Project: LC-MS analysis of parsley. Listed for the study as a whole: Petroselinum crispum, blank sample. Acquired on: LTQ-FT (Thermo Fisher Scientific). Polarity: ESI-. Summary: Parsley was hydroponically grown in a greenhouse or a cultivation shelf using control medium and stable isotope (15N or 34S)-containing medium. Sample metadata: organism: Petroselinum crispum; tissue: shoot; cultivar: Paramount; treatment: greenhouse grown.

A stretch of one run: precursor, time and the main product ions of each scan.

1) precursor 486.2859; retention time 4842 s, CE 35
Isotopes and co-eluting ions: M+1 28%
280.1970 (42.6)
281.2990 (37.0)
414.2370 (10.1)
422.4183 (52.5)
423.3712 (4.6)
428.2163 (16.8)
429.3265 (25.8)
430.2719 (21.5)
450.1349 (4.1)
456.5031 (4.2)
469.4981 (25.0)
470.3179 (100.0)
471.2354 (74.1)
472.2818 (5.9)

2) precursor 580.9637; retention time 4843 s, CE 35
169.1080 (13.2)
209.2279 (11.1)
263.9762 (12.0)
319.0382 (14.7)
331.1865 (42.3)
341.2446 (16.7)
344.1686 (16.7)
356.0309 (14.6)
381.1783 (88.3)
431.3228 (26.3)
439.0620 (12.5)
447.3968 (39.0)
463.5111 (14.6)
471.9906 (13.4)
493.5452 (100.0)
501.4240 (12.9)
507.0871 (19.1)
519.1064 (40.0)
519.8092 (21.0)
520.4924 (12.6)
534.5056 (15.3)
537.3518 (77.7)
538.5375 (53.2)
545.3984 (30.1)
552.0755 (36.8)
553.3492 (19.7)
562.1249 (34.3)
563.6320 (86.5)

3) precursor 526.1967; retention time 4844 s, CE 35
464.3719 (4.4)
466.4070 (100.0)
480.3175 (5.2)
489.7604 (4.7)
507.4944 (5.1)
508.8415 (7.5)

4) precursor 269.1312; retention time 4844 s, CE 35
148.8672 (25.4)
151.0861 (17.9)
181.2103 (11.6)
183.0321 (20.1)
197.0067 (7.6)
201.0412 (31.1)
207.0831 (4.1)
223.0269 (6.5)
224.1043 (10.9)
225.1076 (100.0)
226.0930 (9.1)
227.1733 (10.5)
241.1122 (8.9)
251.2327 (18.1)

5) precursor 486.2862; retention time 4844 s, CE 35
280.2076 (40.0)
281.2195 (22.3)
413.3466 (4.7)
414.3377 (5.0)
421.3180 (17.7)
422.3972 (42.4)
423.4287 (9.7)
427.4917 (6.8)
428.2571 (15.3)
429.2347 (37.5)
430.3633 (35.3)
456.3179 (4.4)
468.2483 (5.9)
469.5013 (49.8)
470.3498 (100.0)
471.3429 (52.3)
472.2994 (5.6)

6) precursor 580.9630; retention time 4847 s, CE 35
233.0635 (10.9)
248.7474 (14.5)
269.2157 (20.7)
279.2593 (20.6)
281.1451 (71.5)
285.2678 (41.3)
286.1877 (18.4)
331.1554 (100.0)
334.2801 (9.9)
365.6682 (11.9)
381.0381 (79.5)
409.1078 (12.9)
422.3756 (21.3)
493.0580 (14.0)
501.3618 (25.0)
519.3979 (21.6)
521.5801 (39.5)
530.2110 (27.8)
534.2958 (24.2)
535.3553 (34.6)
536.3168 (25.0)
537.1467 (36.0)
542.5021 (16.7)
544.4767 (13.6)
553.3018 (39.0)
560.8725 (19.2)
562.7888 (34.8)
563.6430 (19.6)

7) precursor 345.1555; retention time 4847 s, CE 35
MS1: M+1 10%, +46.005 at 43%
101.1351 (6.6)
113.0968 (5.8)
146.9748 (4.1)
158.9227 (5.8)
161.0606 (67.6)
183.0815 (100.0)
243.2967 (5.1)
267.0824 (4.1)
281.0513 (16.4)
282.3464 (6.0)
283.3123 (4.7)
285.3141 (7.1)
295.0853 (6.1)
299.2275 (7.3)
301.2426 (11.3)
309.0772 (11.4)
317.2184 (8.2)
327.3793 (91.0)
328.0123 (4.7)
330.1407 (5.3)

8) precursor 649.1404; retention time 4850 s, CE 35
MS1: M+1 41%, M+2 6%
269.0292 (4.4)
299.9483 (4.4)
359.4448 (5.0)
443.4459 (7.2)
474.1374 (6.5)
478.2403 (6.5)
554.5887 (5.9)
573.7564 (6.7)
577.1171 (8.9)
589.5895 (19.4)
591.6105 (7.1)
592.5434 (8.2)
604.2043 (8.1)
606.2448 (100.0)
608.4942 (7.6)
613.8765 (13.0)
614.5308 (5.2)
631.6100 (31.9)
633.0890 (10.4)
640.9595 (4.1)

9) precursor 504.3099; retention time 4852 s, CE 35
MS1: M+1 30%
279.1982 (100.0)

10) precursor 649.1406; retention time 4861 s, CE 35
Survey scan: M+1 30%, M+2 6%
605.1555 (100.0)
630.0007 (4.5)
631.3727 (11.3)

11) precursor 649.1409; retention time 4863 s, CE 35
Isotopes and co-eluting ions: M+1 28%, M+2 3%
367.2397 (4.6)
393.3273 (4.4)
545.7463 (4.2)
605.1513 (100.0)
607.3831 (6.0)
630.4055 (5.9)
631.2750 (5.2)

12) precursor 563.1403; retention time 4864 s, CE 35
269.0834 (100.0)
278.2874 (5.7)
431.1649 (17.4)
443.1392 (5.2)
516.0817 (10.4)

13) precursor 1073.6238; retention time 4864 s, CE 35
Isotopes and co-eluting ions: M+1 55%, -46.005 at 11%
337.1472 (62.9)
604.6572 (87.7)
729.8387 (19.3)
742.5613 (15.7)
875.3717 (46.5)
969.0474 (25.1)
988.6956 (100.0)
994.9857 (74.2)
1023.5388 (15.6)
1027.5107 (96.8)
1041.0525 (23.0)
1052.8099 (47.3)
1053.7422 (39.5)

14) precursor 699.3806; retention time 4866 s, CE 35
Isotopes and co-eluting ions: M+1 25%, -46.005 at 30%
397.1208 (7.3)
614.9254 (4.2)
652.6318 (8.7)
653.2604 (100.0)

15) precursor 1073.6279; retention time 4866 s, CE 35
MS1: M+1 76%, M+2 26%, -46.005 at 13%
447.2487 (30.5)
485.5290 (65.2)
501.2827 (100.0)
607.9535 (16.6)
717.5658 (13.7)
939.4607 (25.2)
941.3610 (21.8)
968.7820 (57.3)
989.0076 (30.5)
1006.8848 (48.1)
1029.4041 (43.6)
1036.8723 (51.3)
1039.4124 (37.5)

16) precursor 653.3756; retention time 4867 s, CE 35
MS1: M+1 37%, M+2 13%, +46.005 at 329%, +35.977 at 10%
235.1067 (6.3)
305.2510 (4.0)
397.2401 (100.0)
415.3137 (50.0)

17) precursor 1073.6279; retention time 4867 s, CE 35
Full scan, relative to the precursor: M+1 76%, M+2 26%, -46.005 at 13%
791.8275 (39.3)
796.2631 (36.6)
934.5881 (100.0)
938.3323 (24.3)
952.6866 (59.6)
956.5624 (53.3)
992.2933 (54.9)
1016.8654 (61.6)
1030.3391 (38.5)

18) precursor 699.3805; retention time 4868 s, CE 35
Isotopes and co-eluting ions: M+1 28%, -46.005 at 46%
397.2341 (8.0)
653.2615 (100.0)
681.1423 (4.4)

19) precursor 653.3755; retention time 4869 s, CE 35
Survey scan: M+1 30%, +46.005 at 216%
235.0366 (4.2)
305.1466 (6.4)
397.1423 (100.0)
415.1755 (39.9)

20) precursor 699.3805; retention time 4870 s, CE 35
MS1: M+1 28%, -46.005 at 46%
397.1203 (8.3)
398.2102 (8.4)
625.9881 (4.5)
653.7432 (36.9)
654.3984 (100.0)
683.6409 (5.0)
685.4731 (6.4)

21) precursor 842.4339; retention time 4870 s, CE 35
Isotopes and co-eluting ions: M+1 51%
249.2385 (7.7)
264.1783 (16.4)
280.1476 (4.6)
290.3000 (4.7)
298.3186 (11.1)
356.1740 (4.8)
526.1648 (8.2)
610.3047 (23.3)
680.6849 (7.0)
714.2397 (4.1)
758.4828 (60.7)
776.5057 (100.0)
824.2277 (15.7)

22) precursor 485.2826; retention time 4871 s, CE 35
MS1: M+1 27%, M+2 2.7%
280.2585 (48.6)
281.2833 (4.2)
386.2202 (4.0)
413.2095 (8.9)
414.2870 (4.1)
421.3666 (46.8)
422.4267 (12.5)
427.5017 (13.2)
428.3180 (18.1)
429.3154 (38.8)
430.3377 (4.8)
455.2905 (7.0)
467.4849 (4.9)
469.2740 (100.0)
470.3394 (72.6)
471.4062 (9.6)

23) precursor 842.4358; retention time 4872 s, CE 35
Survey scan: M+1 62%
246.2165 (4.2)
264.1806 (30.0)
290.0838 (5.9)
298.0591 (8.0)
526.0867 (9.6)
560.3002 (5.8)
592.2468 (10.8)
610.3939 (29.5)
731.9638 (5.4)
758.4548 (53.1)
776.3661 (100.0)
810.3358 (4.9)
819.8254 (9.5)
824.3702 (12.5)

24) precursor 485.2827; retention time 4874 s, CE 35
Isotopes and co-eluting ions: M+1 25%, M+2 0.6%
256.2766 (7.8)
280.1608 (44.7)
281.1574 (4.6)
413.2244 (8.4)
421.4127 (42.9)
422.3949 (13.2)
427.3230 (5.6)
428.3303 (22.8)
429.2826 (36.8)
430.3929 (6.4)
455.2667 (5.7)
469.3364 (100.0)
470.3544 (64.0)
471.4083 (8.8)

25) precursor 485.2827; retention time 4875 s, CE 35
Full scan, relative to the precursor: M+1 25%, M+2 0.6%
280.1385 (31.2)
281.1950 (21.4)
414.4016 (6.0)
421.2973 (6.2)
422.4596 (36.8)
423.4659 (6.2)
428.4529 (14.2)
429.2746 (34.6)
430.2622 (34.5)
431.3951 (4.1)
456.2898 (6.2)
469.4115 (18.1)
470.3882 (100.0)
471.3249 (49.8)
472.4209 (7.5)

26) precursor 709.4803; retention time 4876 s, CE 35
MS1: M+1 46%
279.2770 (100.0)
280.3519 (22.3)
447.2031 (17.7)
691.2668 (4.1)

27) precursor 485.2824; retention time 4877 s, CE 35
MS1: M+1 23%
280.0770 (24.8)
281.1417 (27.2)
414.2778 (7.1)
421.2553 (7.5)
422.3254 (40.4)
423.4530 (6.7)
428.3168 (14.1)
429.2226 (27.7)
430.3059 (30.7)
431.3289 (4.8)
456.4313 (6.5)
468.6982 (4.9)
469.4781 (19.1)
470.3335 (100.0)
471.3488 (41.4)

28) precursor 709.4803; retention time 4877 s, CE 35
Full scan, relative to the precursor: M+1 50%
279.2601 (100.0)
280.1846 (43.8)
447.3524 (19.7)
448.3377 (10.2)

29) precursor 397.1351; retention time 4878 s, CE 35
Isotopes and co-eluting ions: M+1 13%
125.0661 (15.5)
142.9559 (22.2)
160.9881 (28.9)
171.1718 (14.2)
195.1725 (9.0)
217.1261 (20.0)
226.8470 (8.0)
235.0963 (100.0)
237.1979 (17.8)
245.1441 (10.5)
253.2236 (12.3)
277.1520 (18.1)
283.1351 (15.3)
287.0315 (29.2)
305.1995 (50.2)
319.0173 (7.6)
323.1491 (75.4)
335.3339 (24.8)
351.1571 (9.6)
353.3651 (96.7)
354.1903 (10.3)
355.0260 (8.7)
361.2974 (72.0)
367.4070 (17.9)
369.3138 (14.5)
378.4656 (23.3)
379.2923 (78.5)
383.3826 (9.2)

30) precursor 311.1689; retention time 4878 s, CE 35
169.9247 (4.1)
182.9558 (100.0)
184.0638 (12.6)
197.0290 (5.5)
239.1588 (4.2)
267.2033 (15.6)

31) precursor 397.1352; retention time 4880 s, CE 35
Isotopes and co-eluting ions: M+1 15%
123.0257 (7.4)
125.0450 (8.7)
137.0446 (6.7)
142.9773 (30.1)
145.1041 (9.4)
153.1416 (7.1)
161.1762 (17.3)
179.1106 (10.3)
203.1494 (6.5)
215.0896 (8.2)
235.0986 (86.2)
253.2405 (7.9)
263.2106 (7.1)
276.9899 (22.4)
281.2422 (6.7)
283.1450 (7.1)
286.9076 (24.1)
305.3068 (33.4)
323.0854 (21.4)
331.3062 (9.5)
335.3370 (13.2)
337.7261 (9.4)
353.3726 (100.0)
355.1463 (11.8)
361.3198 (73.5)
365.3510 (6.8)
377.2682 (8.4)
379.3479 (91.7)

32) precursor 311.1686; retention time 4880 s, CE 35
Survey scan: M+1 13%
183.0201 (100.0)
183.9845 (9.7)
239.1422 (4.5)
247.1652 (8.5)
267.2559 (6.0)
269.2968 (4.6)
293.2614 (26.0)

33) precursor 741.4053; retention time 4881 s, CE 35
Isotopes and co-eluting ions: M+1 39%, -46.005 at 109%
277.2896 (24.0)
279.2904 (36.5)
331.2797 (47.7)
355.1630 (23.4)
366.3192 (25.7)
397.0571 (29.5)
467.4274 (16.7)
485.3608 (23.3)
505.3854 (46.9)
523.5504 (57.8)
529.3233 (20.2)
547.2849 (26.0)
572.2895 (17.0)
617.0604 (48.8)
622.3885 (17.0)
630.8333 (19.4)
632.3398 (24.1)
653.1555 (39.5)
655.0949 (28.8)
665.5253 (20.0)
677.4302 (47.0)
681.3440 (52.8)
691.7939 (17.7)
695.0390 (74.0)
697.7216 (61.7)
718.9175 (49.6)
721.1218 (44.4)
723.1048 (100.0)

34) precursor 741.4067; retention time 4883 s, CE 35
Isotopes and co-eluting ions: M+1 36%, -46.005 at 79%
275.0092 (9.5)
279.2537 (38.3)
313.0459 (15.6)
329.2008 (13.2)
399.2543 (10.8)
407.1029 (13.2)
441.1916 (12.6)
483.0294 (13.2)
505.2261 (9.7)
535.2171 (25.9)
546.0630 (27.6)
567.0776 (10.2)
605.5463 (21.6)
611.7902 (18.9)
621.7857 (33.9)
649.3697 (25.7)
653.4168 (41.2)
666.9681 (10.1)
673.1209 (32.3)
677.3073 (100.0)
679.2960 (11.4)
681.5923 (10.8)
695.1535 (37.8)
696.5397 (35.1)
697.3724 (32.7)
705.7650 (30.3)
720.7097 (33.6)
723.3004 (60.5)

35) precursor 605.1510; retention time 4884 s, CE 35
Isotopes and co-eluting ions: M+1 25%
269.0032 (63.4)
270.0660 (79.3)
444.0095 (6.6)
456.0800 (6.8)
473.1192 (11.3)
474.1868 (35.6)
546.1119 (62.4)
559.8580 (4.6)
564.1375 (100.0)

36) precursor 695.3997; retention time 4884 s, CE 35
211.2195 (7.6)
231.0639 (4.2)
253.1816 (8.6)
275.3252 (4.9)
447.3314 (6.5)
563.1339 (4.3)
595.4694 (4.3)
630.8921 (100.0)
648.5679 (5.2)
649.3005 (5.1)
651.1176 (17.7)
677.1237 (10.4)

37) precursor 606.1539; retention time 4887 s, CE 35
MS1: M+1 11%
269.0612 (53.4)
270.1370 (65.9)
311.2511 (8.2)
443.2326 (4.7)
444.2042 (8.7)
473.3143 (10.0)
474.3046 (34.0)
546.0965 (32.3)
562.3056 (7.4)
564.1953 (100.0)
587.5226 (5.0)
596.6725 (4.8)

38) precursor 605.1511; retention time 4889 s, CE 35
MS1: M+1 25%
269.0681 (100.0)
443.2343 (7.4)
473.1180 (28.9)
545.2527 (35.3)
563.1646 (72.1)

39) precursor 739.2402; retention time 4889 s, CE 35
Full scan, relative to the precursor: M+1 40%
321.1318 (6.7)
344.1711 (5.6)
486.3923 (6.7)
501.3350 (100.0)
545.0032 (50.1)
567.5700 (5.7)
631.0748 (7.8)
637.4360 (9.0)
676.3872 (4.8)
692.7073 (5.8)
705.4821 (6.3)
720.9998 (6.8)

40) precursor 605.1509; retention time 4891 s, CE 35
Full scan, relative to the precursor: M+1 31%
269.0786 (100.0)
311.2134 (7.2)
443.1738 (5.7)
473.1831 (31.0)
545.2327 (25.3)
563.2020 (61.0)

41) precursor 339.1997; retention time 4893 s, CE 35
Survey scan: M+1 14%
170.0134 (9.1)
182.9482 (100.0)
197.1639 (5.4)
295.2383 (7.0)
321.2754 (22.6)

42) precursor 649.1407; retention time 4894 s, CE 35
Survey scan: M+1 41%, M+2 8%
386.7886 (6.2)
479.1992 (4.1)
489.3139 (4.3)
565.2660 (5.4)
589.0561 (8.3)
590.1136 (4.3)
605.1315 (100.0)
629.1343 (5.5)

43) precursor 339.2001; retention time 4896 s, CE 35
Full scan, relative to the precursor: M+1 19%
182.9851 (100.0)
184.0488 (10.0)
197.0278 (10.6)
225.1287 (6.0)
295.2382 (12.8)
321.2403 (25.7)

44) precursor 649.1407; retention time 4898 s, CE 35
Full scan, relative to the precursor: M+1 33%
605.2153 (100.0)
631.2911 (7.2)

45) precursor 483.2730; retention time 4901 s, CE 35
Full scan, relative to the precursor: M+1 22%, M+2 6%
150.9766 (11.6)
153.0485 (100.0)
159.0090 (6.1)
227.0093 (61.4)
237.1565 (4.4)
245.0281 (28.2)
253.1845 (7.0)
265.2557 (4.6)
295.1568 (9.6)
311.2427 (5.6)
351.3030 (5.1)
377.7260 (6.4)
393.1476 (6.0)
395.4129 (4.1)
397.0023 (7.9)
399.2067 (11.8)
403.2626 (8.8)
415.1251 (9.1)
422.0380 (6.5)
423.1676 (14.9)
436.7840 (14.7)
439.3717 (12.6)
445.3422 (11.5)
447.3245 (5.5)
453.3622 (7.7)
465.3284 (26.5)

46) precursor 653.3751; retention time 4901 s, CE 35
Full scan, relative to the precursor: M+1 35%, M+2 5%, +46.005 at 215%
323.2628 (6.3)
397.2547 (100.0)
415.3160 (28.0)
485.2018 (5.9)

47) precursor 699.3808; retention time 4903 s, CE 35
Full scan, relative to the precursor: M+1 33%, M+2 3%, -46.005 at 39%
397.1566 (11.9)
449.2746 (5.1)
595.1260 (4.3)
639.1748 (6.5)
641.3741 (4.9)
653.2748 (100.0)
655.1385 (9.1)
671.0663 (5.5)

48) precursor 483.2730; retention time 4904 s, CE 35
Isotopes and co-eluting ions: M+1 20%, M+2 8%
153.0085 (12.4)
227.0648 (6.5)
255.2436 (100.0)

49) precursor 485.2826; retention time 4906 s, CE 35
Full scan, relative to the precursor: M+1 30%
280.1347 (53.3)
281.1429 (5.3)
413.2208 (6.6)
421.3653 (48.3)
422.4542 (15.2)
427.3893 (9.4)
428.2639 (18.8)
429.3340 (38.9)
430.3133 (8.2)
455.2377 (6.5)
469.2832 (100.0)
470.3480 (75.1)
471.3372 (9.1)

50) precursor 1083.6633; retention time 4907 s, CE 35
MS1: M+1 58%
389.9877 (33.3)
485.3709 (45.2)
563.3660 (65.0)
700.9938 (64.2)
727.3420 (23.5)
751.8453 (100.0)
755.4143 (36.0)
887.1691 (38.0)
947.4443 (39.3)
1043.1281 (17.5)
1060.8080 (21.4)
1063.6132 (61.1)

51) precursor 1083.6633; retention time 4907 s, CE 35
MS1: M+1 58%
565.3121 (66.9)
692.1974 (35.5)
742.2228 (16.5)
786.3775 (56.0)
888.5393 (26.0)
983.9871 (35.4)
1025.3444 (49.0)
1041.1078 (24.1)
1044.5607 (100.0)
1048.0164 (26.0)
1066.9336 (90.8)
